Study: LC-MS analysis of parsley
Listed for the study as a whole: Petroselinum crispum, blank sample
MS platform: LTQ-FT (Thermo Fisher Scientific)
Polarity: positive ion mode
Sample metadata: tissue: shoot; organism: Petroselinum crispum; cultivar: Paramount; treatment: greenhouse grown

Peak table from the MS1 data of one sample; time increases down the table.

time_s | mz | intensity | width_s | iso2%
5500 | 565.405 | 1.2e4 | 22 | -
5502 | 599.410 | 1.2e4 | 24 | -
5502 | 617.418 | 1.0e4 | 19 | -
5508 | 356.279 | 1.2e4 | 26 | -
5508 | 277.180 | 1.2e4 | 26 | -
5511 | 682.414 | 1.5e4 | 13 | -
5518 | 853.495 | 8.1e4 | 51 | 17
5518 | 691.442 | 4.6e4 | 51 | -
5518 | 893.486 | 3.5e4 | 52 | -
5518 | 909.459 | 3.2e4 | 51 | -
5518 | 529.388 | 2.2e4 | 46 | -
5518 | 510.362 | 1.1e4 | 18 | -
5521 | 658.415 | 2.7e4 | 28 | -
5521 | 673.431 | 2.6e4 | 55 | -
5521 | 659.427 | 1.1e4 | 15 | -
5521 | 537.320 | 9.8e3 | 18 | -
5524 | 742.475 | 2.6e4 | 22 | -
5527 | 1077.231 | 1.5e4 | 18 | -
5527 | 894.493 | 1.4e4 | 30 | -
5527 | 906.549 | 1.2e4 | 51 | -
5530 | 205.195 | 1.8e4 | 28 | -
5530 | 1077.563 | 1.2e4 | 18 | -
5533 | 264.232 | 3.6e4 | 27 | -
5533 | 407.258 | 1.8e4 | 31 | -
5533 | 758.566 | 1.3e4 | 192 | -
5536 | 470.254 | 2.3e4 | 43 | -
5536 | 387.218 | 1.7e4 | 21 | -
5536 | 453.227 | 1.2e4 | 18 | -
5536 | 666.599 | 1.1e4 | 27 | -
5540 | 368.186 | 1.2e4 | 19 | -
5543 | 414.210 | 4.9e4 | 22 | -
5543 | 203.179 | 1.5e4 | 28 | -
5546 | 705.360 | 1.7e4 | 21 | -
5548 | 684.432 | 9.6e4 | 21 | 11
5548 | 649.393 | 1.9e4 | 21 | -
5548 | 487.343 | 1.3e4 | 21 | -
5548 | 689.386 | 1.2e4 | 21 | -
5557 | 389.112 | 2.6e4 | 22 | -
5557 | 406.138 | 1.6e4 | 22 | -
5560 | 900.532 | 3.5e4 | 47 | -
